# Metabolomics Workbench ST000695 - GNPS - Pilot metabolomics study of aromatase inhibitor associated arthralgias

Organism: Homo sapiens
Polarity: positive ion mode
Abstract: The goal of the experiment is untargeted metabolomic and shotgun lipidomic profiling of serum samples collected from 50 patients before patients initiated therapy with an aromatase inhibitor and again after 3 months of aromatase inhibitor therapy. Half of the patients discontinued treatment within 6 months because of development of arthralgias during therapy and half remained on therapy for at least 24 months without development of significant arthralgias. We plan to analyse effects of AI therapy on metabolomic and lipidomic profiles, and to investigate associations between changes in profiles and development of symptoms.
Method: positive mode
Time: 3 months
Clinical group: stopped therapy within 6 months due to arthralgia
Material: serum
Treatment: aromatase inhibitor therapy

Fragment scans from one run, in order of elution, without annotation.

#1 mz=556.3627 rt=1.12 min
TOP (above 50% of base peak)	521.4152; 539.4178; 556.3585
HIGH (20-50%)	119.0863; 347.2896; 485.3945; 497.2074; 503.3994; 521.3208; 521.4418
MID (5-20%)	100.1154; 175.1448; 261.1062; 327.2087; 347.3034; 467.3919; 503.4172

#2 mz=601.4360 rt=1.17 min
TOP (above 50% of base peak)	592.9322
MID (5-20%)	217.1869; 566.4299; 566.4568
LOW (below 5%)	87.0781; 307.2098

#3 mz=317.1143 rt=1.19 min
TOP (above 50% of base peak)	317.1131
HIGH (20-50%)	256.9689; 282.2496; 300.2578
MID (5-20%)	264.2423
LOW (below 5%)	138.1309; 196.9121; 196.9537; 198.1558; 246.2354; 281.2481

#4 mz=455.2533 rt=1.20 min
TOP (above 50% of base peak)	59.0631; 455.2486

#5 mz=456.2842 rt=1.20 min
TOP (above 50% of base peak)	456.2882
HIGH (20-50%)	156.1374
MID (5-20%)	59.0627; 397.1999
LOW (below 5%)	60.0674; 98.0983; 135.1154; 138.1433; 251.1974; 322.1973; 385.3075; 398.2407; 421.3196; 439.3341

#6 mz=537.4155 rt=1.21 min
TOP (above 50% of base peak)	520.2424
HIGH (20-50%)	399.1777; 450.1479; 466.3838; 484.3965; 502.4042; 519.3951; 519.4146; 537.4158
MID (5-20%)	106.0742; 133.0629; 195.0377; 282.0636; 400.1794; 457.3423; 501.4004; 502.3774; 520.4081

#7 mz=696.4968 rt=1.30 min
TOP (above 50% of base peak)	696.4977
LOW (below 5%)	133.0822; 383.1967; 502.2794; 503.4267; 655.1344; 687.9730

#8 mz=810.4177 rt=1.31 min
TOP (above 50% of base peak)	397.2007
HIGH (20-50%)	616.1775
MID (5-20%)	263.1278; 414.2339; 793.5345
LOW (below 5%)	810.4246

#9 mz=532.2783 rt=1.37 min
TOP (above 50% of base peak)	532.2750
HIGH (20-50%)	473.2159
MID (5-20%)	104.1063; 118.0907; 262.1827; 299.2586; 487.1803; 502.3312; 521.3395
LOW (below 5%)	135.0227; 180.1463; 184.0705

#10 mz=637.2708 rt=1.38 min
TOP (above 50% of base peak)	195.0355
MID (5-20%)	59.0625; 116.9675; 559.3638; 577.1920; 577.2141; 577.3751; 637.2660
LOW (below 5%)	577.3575; 577.4023

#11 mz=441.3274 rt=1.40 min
TOP (above 50% of base peak)	133.0883; 340.2065; 348.7228
HIGH (20-50%)	59.0625; 161.1178; 195.0309; 199.1261; 340.2174
MID (5-20%)	89.0567; 135.0814; 177.1185; 221.1347
LOW (below 5%)	119.0886

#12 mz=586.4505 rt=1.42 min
TOP (above 50% of base peak)	586.4484
MID (5-20%)	133.0881; 415.2485; 569.4238
LOW (below 5%)	59.0636; 89.0586; 113.1000; 119.0809; 171.1517; 172.1520; 177.1140; 221.1368; 265.1755; 415.2303; 415.2635; 569.3900

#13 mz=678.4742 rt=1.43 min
TOP (above 50% of base peak)	678.4769
MID (5-20%)	291.2321; 618.3006; 661.4519
LOW (below 5%)	89.0668; 104.1112; 133.0857; 175.0884; 177.1167; 221.1358; 247.2050; 498.1505; 499.2015; 499.2236; 558.2607; 618.1584; 618.3375; 661.4246

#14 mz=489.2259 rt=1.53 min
TOP (above 50% of base peak)	489.2285
HIGH (20-50%)	59.0633
MID (5-20%)	105.0722
LOW (below 5%)	119.0520; 119.0862; 133.0664; 195.0357; 431.1776

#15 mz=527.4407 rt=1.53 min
TOP (above 50% of base peak)	527.4393
HIGH (20-50%)	59.0629
MID (5-20%)	113.0951
LOW (below 5%)	59.0781; 219.1756; 468.2915

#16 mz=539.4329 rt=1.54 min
TOP (above 50% of base peak)	521.4185
HIGH (20-50%)	503.4138; 504.4099; 522.4216
MID (5-20%)	95.0877; 279.2318; 307.2530; 343.2784; 361.2736; 375.3546; 466.1333; 467.3881; 485.4012; 486.3995
LOW (below 5%)	177.1663; 391.3587; 479.2906; 506.1164

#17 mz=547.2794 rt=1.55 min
TOP (above 50% of base peak)	184.0718; 547.2744
HIGH (20-50%)	185.0753; 529.3491; 530.3781
MID (5-20%)	59.0625; 104.1085; 125.0011; 195.0358
LOW (below 5%)	119.0831; 133.0832; 292.2440; 383.1432; 404.2305; 427.0077; 529.3153

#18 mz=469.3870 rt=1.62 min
TOP (above 50% of base peak)	415.3597; 469.3876
HIGH (20-50%)	433.3643
MID (5-20%)	291.2354; 327.2533; 349.3521; 367.3527; 397.3508; 416.3489; 433.3863; 451.3749
LOW (below 5%)	59.0648; 119.0871; 263.2478; 284.1812; 345.2745; 391.3454; 391.3689

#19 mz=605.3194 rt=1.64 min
TOP (above 50% of base peak)	547.3574; 605.3175
MID (5-20%)	59.0626; 184.0722; 529.3436; 546.3588
LOW (below 5%)	104.1100; 217.0177; 411.0484; 545.3262; 546.3314; 603.5019

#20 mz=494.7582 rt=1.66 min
TOP (above 50% of base peak)	184.0707; 435.1726; 477.2184; 477.3213
HIGH (20-50%)	476.3921
MID (5-20%)	117.0095; 165.0334; 183.0470; 379.1018; 476.3182; 477.1986
LOW (below 5%)	284.1689

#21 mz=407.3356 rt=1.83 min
TOP (above 50% of base peak)	239.1486; 407.3323
HIGH (20-50%)	133.0845; 390.1055
MID (5-20%)	89.0603; 149.0213; 149.0450; 195.0342; 208.0314; 223.0666; 224.0596; 281.0535; 326.2299; 347.1841; 362.1974; 362.2539; 372.2713; 390.2685

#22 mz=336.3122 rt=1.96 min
TOP (above 50% of base peak)	151.0964
HIGH (20-50%)	89.0608; 319.2858; 336.3166
MID (5-20%)	133.0857

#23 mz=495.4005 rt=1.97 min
TOP (above 50% of base peak)	495.4010
HIGH (20-50%)	436.1720; 459.3876; 477.4011
MID (5-20%)	83.0870; 119.0971; 173.1080; 279.2302; 317.2563; 357.2885; 431.3924; 442.3348; 460.3387
LOW (below 5%)	57.0710; 183.0407; 319.2088

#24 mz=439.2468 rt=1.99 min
TOP (above 50% of base peak)	319.1949
HIGH (20-50%)	379.2154; 439.2476
MID (5-20%)	263.1290; 337.2043
LOW (below 5%)	135.0802

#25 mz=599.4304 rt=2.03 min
TOP (above 50% of base peak)	319.1943
HIGH (20-50%)	337.2049
MID (5-20%)	219.1764; 371.2120; 526.2935
LOW (below 5%)	529.3304

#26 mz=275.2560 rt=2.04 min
TOP (above 50% of base peak)	89.0639; 107.0705; 131.9626; 174.0054; 256.9637; 275.2523
HIGH (20-50%)	59.0633; 71.0894; 85.1064; 98.9733; 154.9745; 186.1203; 215.0388; 217.0282; 256.9743; 258.1479
MID (5-20%)	98.9777; 212.1718

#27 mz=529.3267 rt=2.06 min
TOP (above 50% of base peak)	529.3293
HIGH (20-50%)	473.1217
MID (5-20%)	89.0592; 104.1087; 133.0859; 328.2050; 329.2049; 330.2129; 488.2081; 492.3422; 512.4073
LOW (below 5%)	241.1508; 316.9503; 335.2155; 445.2022; 492.2750; 499.7894; 511.4107

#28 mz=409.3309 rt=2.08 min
TOP (above 50% of base peak)	409.3268
HIGH (20-50%)	165.0915; 391.3236
MID (5-20%)	173.0981; 177.0956; 179.1054; 307.2305; 321.2365; 392.3423
LOW (below 5%)	57.0742; 85.0994; 149.0221

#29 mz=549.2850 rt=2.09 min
TOP (above 50% of base peak)	532.2794
HIGH (20-50%)	119.0846; 184.0745; 490.2373
MID (5-20%)	59.0636; 104.1084; 120.0885; 133.0655; 185.0743; 195.0327; 263.1290; 264.1311; 398.2032; 489.2389; 504.2736; 531.2642; 531.3648
LOW (below 5%)	105.1062

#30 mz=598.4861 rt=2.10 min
TOP (above 50% of base peak)	598.4877
HIGH (20-50%)	511.3753; 525.1778
MID (5-20%)	104.1071; 184.0744; 371.2287; 510.3752; 563.4374
LOW (below 5%)	105.0727; 177.1171; 435.2418; 478.1837

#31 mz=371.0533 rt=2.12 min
TOP (above 50% of base peak)	116.9676; 195.0362; 329.0017
HIGH (20-50%)	59.0652; 355.0726
MID (5-20%)	73.0453; 118.9844; 268.2597

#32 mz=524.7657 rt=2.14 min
TOP (above 50% of base peak)	184.0730; 506.3505
HIGH (20-50%)	104.1070; 185.0746; 186.0804
MID (5-20%)	86.0950; 105.1104; 124.9967; 451.2529; 488.4171; 506.4088; 507.4123; 516.3688
LOW (below 5%)	59.0637

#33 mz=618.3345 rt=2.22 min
TOP (above 50% of base peak)	618.3433
HIGH (20-50%)	531.2761
MID (5-20%)	88.0760; 119.0847; 397.1974
LOW (below 5%)	130.1616; 133.0650; 184.0727; 263.1294; 307.1126; 411.1779; 474.2732; 533.3434; 544.3251

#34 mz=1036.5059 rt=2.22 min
TOP (above 50% of base peak)	531.2739
HIGH (20-50%)	548.3004; 1036.5048
MID (5-20%)	397.2008
LOW (below 5%)	119.0860

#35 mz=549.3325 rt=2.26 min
TOP (above 50% of base peak)	532.2762
HIGH (20-50%)	119.0862
MID (5-20%)	120.0896; 133.0652; 263.1277; 264.1315; 398.2035; 412.1842
LOW (below 5%)	397.2007; 531.2729

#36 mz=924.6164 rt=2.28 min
TOP (above 50% of base peak)	377.3250; 394.3512
HIGH (20-50%)	195.1226
MID (5-20%)	924.6178
LOW (below 5%)	531.2820

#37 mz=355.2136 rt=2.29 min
TOP (above 50% of base peak)	295.1956
HIGH (20-50%)	313.2077
MID (5-20%)	355.2174
LOW (below 5%)	331.2198

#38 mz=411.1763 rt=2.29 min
TOP (above 50% of base peak)	217.0184
HIGH (20-50%)	411.1756
MID (5-20%)	133.0655; 150.0268; 310.1750
LOW (below 5%)	149.0252; 394.2326

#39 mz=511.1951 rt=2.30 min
TOP (above 50% of base peak)	511.1990
HIGH (20-50%)	184.0744; 455.1353
MID (5-20%)	493.3490
LOW (below 5%)	86.0985; 104.1085; 105.1112; 124.9986; 185.0760; 295.2005; 313.2076; 473.1538; 492.3113; 492.3544; 509.5698

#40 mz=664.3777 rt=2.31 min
TOP (above 50% of base peak)	647.3619; 664.3698
HIGH (20-50%)	535.2401; 536.3369; 591.3055; 647.2172
MID (5-20%)	295.1234; 295.2149; 517.2233; 647.3313
LOW (below 5%)	105.0681; 119.0841; 184.0698; 200.9696; 535.8623

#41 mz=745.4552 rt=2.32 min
TOP (above 50% of base peak)	489.2231
HIGH (20-50%)	745.4648
MID (5-20%)	232.9863; 355.2891; 489.0334; 489.3220; 507.2353; 649.4164; 668.3739; 685.2571; 685.3144
LOW (below 5%)	685.3680

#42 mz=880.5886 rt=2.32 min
TOP (above 50% of base peak)	531.2723
HIGH (20-50%)	548.3011
MID (5-20%)	350.3261; 397.2054; 880.5756
LOW (below 5%)	119.0860; 151.0970; 263.1289; 307.1188; 333.3020; 411.1794; 820.5528

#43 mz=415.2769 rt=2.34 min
TOP (above 50% of base peak)	295.1944
HIGH (20-50%)	313.2037; 355.2162; 415.2787
MID (5-20%)	119.0856; 373.2265

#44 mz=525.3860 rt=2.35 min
TOP (above 50% of base peak)	184.0732
HIGH (20-50%)	185.0753
MID (5-20%)	507.3699
LOW (below 5%)	124.9999; 523.6976

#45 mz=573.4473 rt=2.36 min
TOP (above 50% of base peak)	573.4482
HIGH (20-50%)	453.1854
MID (5-20%)	195.0353; 317.1858; 471.1953; 513.1998; 532.1795; 555.4534
LOW (below 5%)	209.1565; 317.2008; 387.3282; 443.3367; 453.2137; 513.3021; 513.3346; 543.3436

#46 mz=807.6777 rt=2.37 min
TOP (above 50% of base peak)	295.1940; 551.4341; 807.6671
HIGH (20-50%)	313.2043; 490.2226; 491.2393; 687.3640
MID (5-20%)	489.2142; 551.4653; 569.4456; 613.4278; 649.4104; 687.3474; 747.3394; 789.4676
LOW (below 5%)	491.2169; 613.4054; 613.4515

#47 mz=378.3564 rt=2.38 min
TOP (above 50% of base peak)	378.3553
HIGH (20-50%)	151.0973
MID (5-20%)	195.1338; 256.9612; 322.0309; 333.3049; 361.1883
LOW (below 5%)	89.0559

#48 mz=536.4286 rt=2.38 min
TOP (above 50% of base peak)	281.0483; 347.2949; 501.3878
HIGH (20-50%)	184.0748; 279.2326; 419.3549; 435.1588; 477.2109; 518.3826; 519.3856; 519.4087; 536.4299
MID (5-20%)	104.1090; 119.0902; 163.1552; 181.1213; 223.1686; 329.2912

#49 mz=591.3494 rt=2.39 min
TOP (above 50% of base peak)	59.0627; 339.2495
HIGH (20-50%)	355.2807; 556.4495; 573.4619
MID (5-20%)	195.0312; 289.1453; 311.2169; 337.2446; 379.3029; 419.3507; 531.3447; 533.2903; 533.3506; 538.4571; 555.4363; 574.4428; 574.4644

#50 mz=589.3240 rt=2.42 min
TOP (above 50% of base peak)	589.3264
MID (5-20%)	59.0628
LOW (below 5%)	531.2733; 587.4355

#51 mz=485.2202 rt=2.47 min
TOP (above 50% of base peak)	485.2191
HIGH (20-50%)	305.2291; 429.1681
MID (5-20%)	223.0540; 271.2135; 321.2017; 323.2465; 335.1838; 365.2499; 450.3656
LOW (below 5%)	69.0695; 279.1137; 365.2755; 383.3114; 468.3855

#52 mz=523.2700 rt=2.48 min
TOP (above 50% of base peak)	523.2721
HIGH (20-50%)	403.2155
MID (5-20%)	59.0625; 104.1059; 184.0771; 505.4189
LOW (below 5%)	177.1601; 463.2195; 481.2383; 505.4000

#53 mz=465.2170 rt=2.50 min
TOP (above 50% of base peak)	220.1253; 235.1452; 331.1469
HIGH (20-50%)	223.1452; 237.1659
MID (5-20%)	167.0671; 205.0867; 281.1042; 299.1164; 313.1341; 465.2130
LOW (below 5%)	119.0839; 131.0871; 195.1095; 222.1466; 225.0681

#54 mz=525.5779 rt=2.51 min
TOP (above 50% of base peak)	184.0729; 507.3623
HIGH (20-50%)	104.1076; 185.0755
MID (5-20%)	105.1107; 124.9995; 342.3077
LOW (below 5%)	86.0978; 523.6924

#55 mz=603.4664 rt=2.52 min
TOP (above 50% of base peak)	321.2088; 603.4620
HIGH (20-50%)	339.2216

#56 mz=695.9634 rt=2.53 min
TOP (above 50% of base peak)	554.3467; 554.8347
HIGH (20-50%)	262.0737; 695.9542
MID (5-20%)	104.1066; 554.3168; 635.4457
LOW (below 5%)	100.1113

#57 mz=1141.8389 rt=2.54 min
TOP (above 50% of base peak)	546.3511; 547.3558; 1141.8352
LOW (below 5%)	487.2801

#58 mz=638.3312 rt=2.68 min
TOP (above 50% of base peak)	582.2457
HIGH (20-50%)	526.1830
MID (5-20%)	337.0241; 393.0857; 525.1789; 581.2393; 621.3074
LOW (below 5%)	338.0297; 394.0898; 470.1192

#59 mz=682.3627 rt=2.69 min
TOP (above 50% of base peak)	682.3615
HIGH (20-50%)	637.3021
MID (5-20%)	581.2400
LOW (below 5%)	525.1795

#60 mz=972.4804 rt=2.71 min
TOP (above 50% of base peak)	637.3044
HIGH (20-50%)	654.3308
MID (5-20%)	581.2417; 972.4807

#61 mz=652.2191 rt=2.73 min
TOP (above 50% of base peak)	635.2872
MID (5-20%)	579.2240; 635.4210

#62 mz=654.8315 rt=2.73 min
TOP (above 50% of base peak)	581.2410; 637.3027
HIGH (20-50%)	525.1796; 638.3113
MID (5-20%)	337.0241; 393.0869; 469.1172; 582.2477

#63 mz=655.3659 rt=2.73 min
TOP (above 50% of base peak)	638.3063
HIGH (20-50%)	582.2446
MID (5-20%)	525.1797; 526.1831; 581.2426; 637.3055
LOW (below 5%)	393.0867

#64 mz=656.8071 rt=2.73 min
TOP (above 50% of base peak)	639.3114
HIGH (20-50%)	583.2483
MID (5-20%)	526.1801; 527.1865; 581.2408; 582.2442; 637.3024
LOW (below 5%)	638.3073; 656.8101

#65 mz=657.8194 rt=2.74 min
TOP (above 50% of base peak)	640.3136
HIGH (20-50%)	584.2504
MID (5-20%)	527.1887; 528.1877; 581.2455; 583.2464; 637.3090; 638.3089; 639.3109; 657.8150
LOW (below 5%)	582.2413

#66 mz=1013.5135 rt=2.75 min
TOP (above 50% of base peak)	637.3092; 736.4128; 974.9183
HIGH (20-50%)	581.2353; 659.2671
MID (5-20%)	377.3426; 638.3161; 654.3367; 735.2623; 974.4268; 975.4403; 1013.5018
LOW (below 5%)	654.3615; 974.3965

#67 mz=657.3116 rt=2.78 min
TOP (above 50% of base peak)	640.3152
HIGH (20-50%)	584.2521
MID (5-20%)	583.2490; 637.3049; 638.3088; 639.3120
LOW (below 5%)	527.1859; 528.1887; 581.2430; 582.2475

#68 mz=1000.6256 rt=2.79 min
TOP (above 50% of base peak)	364.3432
HIGH (20-50%)	151.0971; 347.3167; 1000.6359
MID (5-20%)	637.3068

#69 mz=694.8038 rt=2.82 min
TOP (above 50% of base peak)	581.2438; 637.3036
HIGH (20-50%)	525.1769
MID (5-20%)	59.0640; 337.0277; 393.0838; 469.1052; 579.5259; 634.4426; 634.4662; 658.4569; 665.2775; 686.2839; 694.8029

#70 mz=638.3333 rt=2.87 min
TOP (above 50% of base peak)	582.2465
HIGH (20-50%)	526.1835
MID (5-20%)	337.0229; 393.0882; 394.0887; 525.1812; 581.2424; 621.3089
LOW (below 5%)	338.0282; 469.1261; 470.1244

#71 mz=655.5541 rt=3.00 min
TOP (above 50% of base peak)	638.3078
HIGH (20-50%)	582.2461
MID (5-20%)	526.1834; 581.2415; 655.5625

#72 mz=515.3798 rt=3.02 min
TOP (above 50% of base peak)	515.3798
MID (5-20%)	59.0643; 321.2111; 395.2719; 415.2017; 480.4146
LOW (below 5%)	100.1111; 195.0379; 455.2753

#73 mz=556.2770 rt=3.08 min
TOP (above 50% of base peak)	539.2547
MID (5-20%)	159.0803; 357.0674; 371.1030; 373.0999; 483.1924; 556.2702
LOW (below 5%)	107.0500; 175.0151; 231.0779; 355.0671

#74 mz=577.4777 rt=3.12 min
TOP (above 50% of base peak)	532.2750
HIGH (20-50%)	119.0860
MID (5-20%)	120.0891; 263.1273; 398.2041; 531.2724; 559.4728; 577.4811
LOW (below 5%)	133.0649; 264.1307; 397.1987; 412.1812
